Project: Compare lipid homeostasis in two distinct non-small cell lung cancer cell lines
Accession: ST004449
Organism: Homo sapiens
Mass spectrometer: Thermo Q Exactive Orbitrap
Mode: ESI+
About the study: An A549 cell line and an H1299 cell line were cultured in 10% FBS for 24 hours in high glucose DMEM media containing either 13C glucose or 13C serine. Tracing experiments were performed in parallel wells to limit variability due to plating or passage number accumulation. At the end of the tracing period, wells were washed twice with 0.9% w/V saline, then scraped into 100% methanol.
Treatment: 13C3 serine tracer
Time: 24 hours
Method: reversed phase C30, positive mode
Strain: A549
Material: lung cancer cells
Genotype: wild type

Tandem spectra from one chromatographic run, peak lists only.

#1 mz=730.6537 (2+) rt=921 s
386.3409 = 100
384.3253 = 63
105.0697 = 50
401.3518 = 26
403.3674 = 23
131.0852 = 12
355.2982 = 9
667.6150 = 8
122.0963 = 8
117.0695 = 8

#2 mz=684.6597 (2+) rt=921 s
648.6351 = 100
385.3288 = 92
383.3901 = 90
382.3856 = 68
100.1118 = 62
384.3221 = 56
105.0697 = 55
384.3922 = 38
402.3529 = 31
381.3817 = 28

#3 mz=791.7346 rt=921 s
111.0915 = 100

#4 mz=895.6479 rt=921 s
195.0358 = 100
116.9677 = 43
384.3253 = 7
401.3524 = 7
474.1269 = 6
891.9655 = 5
321.8104 = 5
184.0731 = 5

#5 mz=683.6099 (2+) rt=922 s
647.6348 = 100
382.3864 = 94
383.3896 = 68
100.1119 = 64
384.3258 = 51
381.3835 = 39
101.1152 = 24
365.3607 = 23
401.3521 = 15
366.3641 = 14

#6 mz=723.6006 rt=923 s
723.5994 = 100
692.5192 = 3
468.7560 = 3
96.9067 = 3
211.9604 = 3
59.0494 = 3

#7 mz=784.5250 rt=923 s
184.0732 = 100
86.0963 = 7

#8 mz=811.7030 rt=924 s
111.0915 = 100
184.0734 = 8

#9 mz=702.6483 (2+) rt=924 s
385.3288 = 100
384.3252 = 81
402.3552 = 47
401.3517 = 40
105.0697 = 38
131.0853 = 23
358.3099 = 20
117.0697 = 20
666.6011 = 14
356.3019 = 14

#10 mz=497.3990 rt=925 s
198.1849 = 100
308.2937 = 91
215.2115 = 48
377.2813 = 41
247.1467 = 40
359.2734 = 29
307.3097 = 29
325.3203 = 27
197.2011 = 26
479.4547 = 23

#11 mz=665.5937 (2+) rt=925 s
381.3834 = 100
100.1119 = 89
383.3990 = 84
647.6423 = 64
364.3554 = 24
366.3721 = 21
117.1387 = 19
384.3260 = 15
105.0698 = 11
83.0854 = 5

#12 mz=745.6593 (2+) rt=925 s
384.3247 = 100
401.3549 = 71
105.0696 = 37
385.3286 = 35
386.3420 = 21
402.3529 = 20
131.0853 = 19
117.0701 = 14
418.3464 = 13
355.2984 = 12

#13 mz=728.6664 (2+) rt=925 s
384.3256 = 100
401.3540 = 51
105.0699 = 34
131.0854 = 25
117.0699 = 20
355.2958 = 15
647.6373 = 15
145.1004 = 13
382.3889 = 13
100.1118 = 12

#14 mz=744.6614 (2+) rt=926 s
384.3260 = 100
105.0698 = 70
386.3392 = 62
401.3517 = 50
399.3360 = 42
382.3093 = 29
663.5762 = 20
59.0495 = 14
117.0696 = 13
403.3694 = 13

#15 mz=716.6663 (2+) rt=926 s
386.3411 = 100
384.3246 = 69
105.0698 = 48
401.3517 = 34
358.3096 = 33
403.3671 = 22
117.0700 = 20
375.3369 = 15
91.9920 = 13
131.0852 = 12

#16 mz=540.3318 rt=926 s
301.5967 = 100
471.3760 = 89
258.3619 = 84
312.1412 = 83
152.5548 = 74
80.7042 = 73
218.9382 = 73
159.6147 = 68
68.1171 = 66
90.8459 = 66

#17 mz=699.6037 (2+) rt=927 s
384.3260 = 100
105.0699 = 73
382.3085 = 48
401.3512 = 48
399.3365 = 33
417.3497 = 28
131.0853 = 28
663.5818 = 23
400.3237 = 20
117.0700 = 18

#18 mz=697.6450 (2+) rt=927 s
100.1120 = 100
381.3840 = 81
379.3670 = 43
643.6060 = 32
397.3772 = 29
661.6163 = 25
362.3427 = 22
232.2987 = 18
592.3498 = 18
60.0472 = 17

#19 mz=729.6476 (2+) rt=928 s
384.3257 = 100
412.3566 = 81
401.3528 = 59
105.0698 = 51
429.3844 = 31
131.0852 = 29
385.3290 = 24
117.0698 = 18
355.2993 = 16
383.3310 = 12

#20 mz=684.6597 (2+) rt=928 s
648.6351 = 100
385.3278 = 91
100.1123 = 65
384.3262 = 62
383.3888 = 61
382.3861 = 58
105.0698 = 57
384.3921 = 36
131.0856 = 31
101.1153 = 29

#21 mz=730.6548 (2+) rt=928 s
386.3413 = 100
384.3257 = 61
105.0698 = 44
401.3520 = 26
403.3679 = 25
131.0854 = 11
355.2988 = 9
117.0698 = 8
667.6129 = 8
122.0964 = 6

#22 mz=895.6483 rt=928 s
195.0359 = 100
116.9678 = 42
401.3525 = 8
519.2023 = 7
371.0314 = 7
384.3260 = 7
184.0723 = 6
414.1189 = 6
453.8671 = 6
88.9796 = 6

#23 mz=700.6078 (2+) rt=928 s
384.3249 = 100
105.0700 = 96
385.3276 = 88
370.4721 = 34
195.7631 = 34
698.7975 = 33
245.8533 = 31
77.3234 = 31
337.1241 = 30
380.3661 = 29

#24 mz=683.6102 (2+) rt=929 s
647.6347 = 100
382.3866 = 96
383.3902 = 70
100.1120 = 63
384.3257 = 54
381.3832 = 42
105.0698 = 19
365.3603 = 19
401.3510 = 17
101.1153 = 15

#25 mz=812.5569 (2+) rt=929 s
184.0732 = 100
111.0915 = 38
86.0962 = 7
112.0950 = 4

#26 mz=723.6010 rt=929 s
723.5998 = 100
91.9974 = 4
711.5312 = 4
59.0491 = 3
356.1881 = 3
397.1768 = 3
248.3035 = 3
114.9821 = 3
128.0949 = 3

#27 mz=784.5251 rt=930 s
184.0732 = 100
91.9979 = 6
124.9997 = 4

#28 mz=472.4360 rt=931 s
92.0421 = 100
384.8174 = 87
127.0851 = 84
307.0233 = 79
67.0715 = 64
65.9333 = 63

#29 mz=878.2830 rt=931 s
184.0737 = 100
82.9083 = 96
375.9333 = 93
373.0533 = 91
225.1304 = 89
213.8339 = 79
93.0338 = 77

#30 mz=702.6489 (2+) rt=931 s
385.3287 = 100
384.3253 = 82
402.3551 = 46
105.0697 = 41
401.3520 = 38
358.3101 = 28
131.0854 = 26
117.0696 = 20
356.3022 = 12
666.5964 = 12

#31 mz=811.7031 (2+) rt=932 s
111.0915 = 100
184.0731 = 12

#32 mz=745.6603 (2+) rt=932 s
384.3251 = 100
401.3547 = 86
105.0697 = 59
385.3296 = 34
131.0854 = 25
386.3413 = 19
122.0963 = 18
399.3364 = 17
665.5934 = 17
383.3118 = 15

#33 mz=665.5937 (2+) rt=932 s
381.3831 = 100
383.3991 = 89
100.1120 = 87
647.6445 = 63
364.3557 = 23
366.3721 = 21
117.1384 = 17
384.3244 = 10
83.0854 = 6
117.0694 = 4

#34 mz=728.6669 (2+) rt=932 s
384.3254 = 100
401.3524 = 40
105.0699 = 23
131.0852 = 16
355.2998 = 16
381.3815 = 9
386.3408 = 8
117.0698 = 8
382.3862 = 7
144.1040 = 6

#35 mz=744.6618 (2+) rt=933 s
384.3266 = 100
105.0698 = 64
386.3404 = 58
401.3520 = 50
417.3443 = 26
382.3094 = 24
399.3365 = 24
131.0853 = 20
122.0962 = 18
663.5771 = 16

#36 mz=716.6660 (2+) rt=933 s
386.3417 = 100
384.3253 = 80
105.0696 = 58
401.3522 = 40
358.3091 = 33
403.3710 = 16
355.2995 = 14
131.0855 = 13
484.9193 = 11
160.9070 = 11

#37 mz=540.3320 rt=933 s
383.2592 = 100
304.0612 = 91
133.0646 = 88
84.9114 = 83

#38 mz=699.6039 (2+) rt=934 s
384.3245 = 100
105.0696 = 72
399.3375 = 38
401.3523 = 34
382.3090 = 34
131.0857 = 25
355.2990 = 24
91.9913 = 21
417.3462 = 21
122.0961 = 18

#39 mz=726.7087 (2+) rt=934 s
381.3839 = 100
645.6279 = 68
100.1120 = 34
364.3553 = 26
117.1384 = 9
552.1918 = 5
298.5776 = 5
163.1122 = 4
213.8810 = 4
151.3288 = 4

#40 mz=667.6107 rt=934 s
386.3392 = 100
383.3939 = 97
105.0698 = 83
649.6511 = 81
100.1117 = 80
384.4021 = 68
382.3872 = 59
384.3232 = 40
91.9921 = 39
385.4040 = 38

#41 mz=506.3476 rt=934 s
355.9864 = 100
285.8570 = 85
237.2352 = 81
407.3515 = 80
356.9281 = 78
180.2195 = 72
67.9294 = 70
56.9431 = 66

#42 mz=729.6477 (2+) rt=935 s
384.3255 = 100
412.3564 = 77
105.0698 = 47
401.3524 = 46
131.0856 = 38
117.0697 = 31
429.3817 = 26
385.3272 = 24
402.3559 = 19
355.3002 = 17

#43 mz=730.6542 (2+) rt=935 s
386.3412 = 100
384.3256 = 56
105.0698 = 38
401.3522 = 27
403.3676 = 23
131.0856 = 12
117.0697 = 8
667.6152 = 7
355.2996 = 7
145.1010 = 6

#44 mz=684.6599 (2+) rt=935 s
648.6389 = 100
385.3295 = 99
383.3892 = 96
384.3268 = 93
382.3856 = 77
100.1122 = 71
105.0699 = 52
384.3920 = 41
381.3823 = 39
101.1155 = 38

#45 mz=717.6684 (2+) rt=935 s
384.3253 = 100
105.0698 = 92
401.3523 = 48
417.3463 = 35
372.3261 = 31
387.3422 = 26
385.3288 = 25
382.3095 = 24
131.0855 = 23
184.0732 = 22

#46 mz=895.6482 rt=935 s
195.0360 = 100
116.9680 = 43
184.0735 = 8
88.9110 = 6
778.8492 = 5
401.3469 = 5
768.5434 = 5
390.9975 = 5
103.0269 = 4
131.9583 = 4

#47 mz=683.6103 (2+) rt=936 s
382.3866 = 100
647.6350 = 96
383.3897 = 66
384.3254 = 66
100.1119 = 66
381.3833 = 42
365.3601 = 25
101.1151 = 22
401.3529 = 18
105.0698 = 17

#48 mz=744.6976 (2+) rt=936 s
384.3261 = 100
105.0696 = 53
401.3538 = 49
386.3389 = 40
382.3089 = 24
399.3351 = 23
131.0854 = 22
663.5778 = 18
417.3482 = 14
400.3195 = 14

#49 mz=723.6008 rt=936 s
723.6004 = 100
59.0493 = 4
484.6027 = 3
154.4134 = 3
119.8052 = 3
227.5306 = 3
60.2996 = 3
303.7289 = 3
64.7853 = 2

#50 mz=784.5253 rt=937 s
184.0733 = 100
91.9914 = 7
86.0966 = 7

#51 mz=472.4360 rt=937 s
77.4950 = 100

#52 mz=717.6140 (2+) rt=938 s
105.0699 = 100
384.3255 = 92
401.3519 = 34
382.3091 = 30
372.3252 = 30
417.3475 = 30
387.3441 = 27
385.3289 = 26
184.0733 = 25
117.0700 = 22

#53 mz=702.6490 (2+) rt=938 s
385.3290 = 100
384.3256 = 85
105.0698 = 46
401.3521 = 41
402.3555 = 40
358.3097 = 38
131.0855 = 22
117.0697 = 18
356.3028 = 14
666.5992 = 13

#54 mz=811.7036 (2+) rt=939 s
111.0915 = 100
184.0734 = 9
484.2699 = 4
723.1561 = 4
582.3627 = 4

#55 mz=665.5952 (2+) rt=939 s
100.1120 = 100
381.3837 = 97
383.3990 = 89
647.6447 = 54
366.3725 = 24
117.1385 = 22
364.3558 = 19
384.3271 = 12
105.0697 = 5
59.0492 = 5

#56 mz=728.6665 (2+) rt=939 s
384.3253 = 100
401.3521 = 49
647.6368 = 15
91.9984 = 14
105.0699 = 10
696.3945 = 8
707.6500 = 8
138.8754 = 8
383.3891 = 7
350.0647 = 6

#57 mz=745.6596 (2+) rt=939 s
384.3264 = 100
105.0694 = 48
401.3532 = 45
385.3295 = 30
665.5936 = 25
131.0855 = 22
387.3452 = 22
117.0696 = 19
402.3565 = 18
386.3446 = 15

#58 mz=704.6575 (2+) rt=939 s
386.3318 = 100
385.3293 = 84
359.3133 = 58
384.3245 = 48
105.0699 = 45
358.3093 = 40
387.3343 = 40
403.3586 = 39
106.0732 = 31
402.3540 = 28

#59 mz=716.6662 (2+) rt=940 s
386.3409 = 100
384.3252 = 84
105.0698 = 61
358.3101 = 40
401.3489 = 40
403.3667 = 27
355.2990 = 16
117.0699 = 13
122.0966 = 12
372.3252 = 12

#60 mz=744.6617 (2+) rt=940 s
384.3250 = 100
386.3407 = 78
105.0697 = 58
401.3504 = 46
399.3351 = 23
382.3101 = 20
403.3679 = 19
131.0853 = 18
663.5762 = 14
60.0809 = 13

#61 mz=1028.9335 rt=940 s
384.3254 = 100
401.3522 = 53
665.5944 = 19
355.3027 = 12
131.0847 = 12
493.2740 = 11
922.9344 = 11
697.3260 = 10
513.3931 = 10
105.0696 = 10

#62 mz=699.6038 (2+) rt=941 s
384.3245 = 100
105.0698 = 63
382.3082 = 57
184.0731 = 48
399.3355 = 45
131.0853 = 28
401.3481 = 28
417.3463 = 24
400.3186 = 19
122.0961 = 18

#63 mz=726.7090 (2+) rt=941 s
381.3827 = 100
645.6277 = 67
100.1118 = 32
364.3560 = 23
384.3249 = 6
382.3099 = 5
117.1386 = 5
514.9700 = 4
272.2127 = 4
355.7445 = 4

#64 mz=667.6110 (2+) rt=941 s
105.0699 = 100
386.3391 = 97
649.6456 = 78
100.1119 = 68
383.3913 = 55
384.3270 = 52
382.3869 = 49
381.3832 = 40
131.0856 = 34
101.1155 = 33

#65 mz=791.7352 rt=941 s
111.0915 = 100
540.0632 = 4
72.0806 = 4
114.9292 = 4

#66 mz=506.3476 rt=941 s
86.9787 = 100
52.0537 = 95
264.7353 = 94
60.0808 = 90
173.9589 = 88
263.8500 = 88
136.0730 = 81

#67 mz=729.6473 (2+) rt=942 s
384.3257 = 100
412.3571 = 70
401.3517 = 48
105.0697 = 46
385.3296 = 35
131.0853 = 35
429.3850 = 33
117.0697 = 33
145.1008 = 15
402.3547 = 14

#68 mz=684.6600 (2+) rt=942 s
648.6365 = 100
385.3286 = 90
383.3894 = 79
384.3235 = 66
105.0697 = 55
100.1119 = 52
382.3862 = 40
131.0854 = 30
402.3549 = 29
401.3524 = 27

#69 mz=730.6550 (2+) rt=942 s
386.3411 = 100
384.3255 = 55
105.0698 = 42
401.3520 = 26
403.3676 = 23
131.0855 = 9
117.0698 = 9
355.2995 = 8
667.6161 = 6
122.0963 = 6

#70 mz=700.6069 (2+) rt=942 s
131.0858 = 100
105.0700 = 98
384.3239 = 93
693.4534 = 76
117.8660 = 73
337.4523 = 67
137.3512 = 64
164.3359 = 64
199.5145 = 61
253.5260 = 60

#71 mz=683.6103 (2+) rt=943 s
382.3865 = 100
647.6343 = 97
383.3895 = 76
100.1119 = 75
384.3254 = 73
381.3834 = 44
401.3523 = 23
365.3599 = 21
101.1153 = 21
105.0698 = 20

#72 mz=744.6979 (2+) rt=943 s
384.3251 = 100
386.3419 = 66
105.0699 = 52
401.3502 = 38
399.3360 = 29
382.3095 = 27
417.3445 = 17
663.5831 = 17
131.0854 = 16
403.3670 = 13

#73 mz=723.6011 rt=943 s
723.6011 = 100
644.6739 = 4
284.1982 = 3
447.1220 = 3
299.9877 = 3
302.1473 = 3
60.0812 = 3
53.9334 = 3

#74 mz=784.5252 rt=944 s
184.0732 = 100
86.0966 = 7
91.9978 = 6

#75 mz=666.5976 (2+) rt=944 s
100.1119 = 100
648.6473 = 90
384.4023 = 86
382.3864 = 85
381.3832 = 60
383.3990 = 60
101.1153 = 20
117.1385 = 18
366.3709 = 17
385.3297 = 16

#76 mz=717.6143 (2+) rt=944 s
105.0698 = 100
384.3251 = 99
401.3527 = 41
417.3467 = 36
372.3257 = 26
387.3434 = 26
122.0961 = 25
131.0853 = 24
385.3257 = 21
145.1012 = 17

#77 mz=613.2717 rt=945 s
195.0352 = 100
116.9675 = 81
290.0385 = 66
53.9433 = 55

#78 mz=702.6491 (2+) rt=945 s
384.3252 = 100
385.3285 = 98
358.3097 = 54
105.0698 = 50
401.3520 = 48
402.3550 = 42
131.0853 = 27
117.0697 = 24
355.2978 = 14
356.3022 = 14

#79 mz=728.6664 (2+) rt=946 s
384.3250 = 100
401.3525 = 53
105.0697 = 23
117.0696 = 17
131.0855 = 14
355.2997 = 10
145.1006 = 10
647.6324 = 7
201.1633 = 6
665.5970 = 6

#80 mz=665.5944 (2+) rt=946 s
381.3831 = 100
100.1120 = 94
383.3989 = 89
647.6446 = 66
364.3569 = 26
366.3717 = 20
117.1383 = 19
384.3259 = 13
105.0697 = 6
131.0855 = 4

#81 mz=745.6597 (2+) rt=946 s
384.3251 = 100
105.0700 = 43
385.3282 = 41
401.3528 = 40
387.3437 = 27
402.3546 = 14
386.3421 = 14
665.5898 = 10
59.0494 = 8
91.5084 = 8

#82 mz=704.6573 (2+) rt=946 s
385.3286 = 100
359.3130 = 89
386.3312 = 79
105.0700 = 61
360.3152 = 55
403.3589 = 46
387.3346 = 46
402.3560 = 38
358.3089 = 37
384.3242 = 36

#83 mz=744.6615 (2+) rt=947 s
384.3257 = 100
386.3408 = 82
105.0698 = 67
401.3531 = 55
399.3367 = 27
403.3672 = 22
382.3097 = 21
663.5779 = 20
117.0696 = 18
400.3187 = 17

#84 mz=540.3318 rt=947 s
91.9976 = 100
355.7007 = 59
213.9619 = 52
121.0469 = 51
419.2487 = 51
294.9997 = 48
365.7281 = 47
67.9081 = 43

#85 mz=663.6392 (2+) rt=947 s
381.3838 = 100
100.1120 = 57
645.6247 = 28
495.2633 = 15
364.3553 = 14
483.5415 = 10
505.4893 = 9
229.4685 = 8
140.9305 = 8
110.1480 = 8

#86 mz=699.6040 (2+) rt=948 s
384.3250 = 100
105.0699 = 78
184.0733 = 74
401.3509 = 48
382.3090 = 45
399.3367 = 31
400.3198 = 24
417.3462 = 22
117.0698 = 20
122.0961 = 17

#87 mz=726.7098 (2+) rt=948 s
381.3831 = 100
645.6292 = 72
100.1119 = 44
364.3567 = 28
384.3245 = 13
117.1388 = 9
401.3535 = 8
749.7933 = 6
292.5465 = 6
234.0433 = 6

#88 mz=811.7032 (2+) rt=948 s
111.0915 = 100
184.0735 = 10
91.9914 = 6

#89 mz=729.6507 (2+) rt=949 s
384.3255 = 100
412.3561 = 59
105.0696 = 44
385.3293 = 36
117.0697 = 34
131.0857 = 32
401.3542 = 31
429.3820 = 23
145.1009 = 14
355.2987 = 13

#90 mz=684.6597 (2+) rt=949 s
385.3293 = 100
648.6397 = 72
384.3254 = 69
382.3873 = 55
383.3896 = 54
100.1119 = 50
105.0697 = 48
131.0854 = 33
402.3557 = 29
101.1156 = 24

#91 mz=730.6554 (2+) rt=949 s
386.3410 = 100
384.3254 = 59
105.0697 = 44
403.3672 = 28
401.3515 = 26
131.0854 = 11
667.6116 = 9
355.2990 = 9
117.0699 = 8
122.0963 = 8

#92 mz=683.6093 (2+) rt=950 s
382.3865 = 100
647.6348 = 97
384.3255 = 70
383.3896 = 64
100.1119 = 63
381.3833 = 40
105.0697 = 26
401.3522 = 24
101.1151 = 23
365.3595 = 21

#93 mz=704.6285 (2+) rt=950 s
359.3131 = 100
385.3289 = 85
386.3322 = 82
105.0696 = 67
360.3168 = 64
358.3101 = 55
402.3553 = 50
403.3595 = 38
106.0731 = 35
384.3259 = 33

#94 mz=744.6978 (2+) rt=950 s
384.3251 = 100
105.0698 = 61
386.3409 = 59
401.3516 = 53
131.0854 = 21
399.3365 = 17
117.0695 = 14
122.0965 = 13
355.2980 = 13
403.3661 = 12

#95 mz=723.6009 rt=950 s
723.6005 = 100
696.5251 = 2
522.8662 = 2
294.9360 = 2
330.6637 = 2
627.1215 = 2
355.1271 = 2
321.7996 = 2
95.9250 = 2

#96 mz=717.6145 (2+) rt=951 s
105.0697 = 100
384.3259 = 99
401.3506 = 45
385.3270 = 41
387.3475 = 33
359.3126 = 31
131.0855 = 27
358.3109 = 25
386.3413 = 25
372.3251 = 24

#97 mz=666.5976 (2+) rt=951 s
100.1121 = 100
384.4023 = 80
648.6476 = 71
382.3871 = 68
381.3830 = 58
383.3994 = 46
117.1385 = 26
101.1152 = 23
365.3596 = 19
367.3750 = 17

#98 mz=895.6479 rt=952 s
195.0357 = 100
116.9678 = 28
384.3269 = 7
184.0740 = 6
696.7550 = 5
325.9521 = 5
328.2820 = 5
334.2495 = 5
281.2177 = 5

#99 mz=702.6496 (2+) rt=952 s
358.3098 = 100
384.3255 = 96
385.3286 = 66
105.0698 = 59
401.3519 = 43
375.3365 = 27
131.0854 = 25
402.3553 = 25
117.0697 = 21
355.2999 = 11

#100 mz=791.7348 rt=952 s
111.0915 = 100
628.0989 = 6
615.3132 = 6
388.2185 = 6
231.1043 = 6
284.9297 = 5
407.4072 = 5
121.9701 = 5
87.1002 = 5
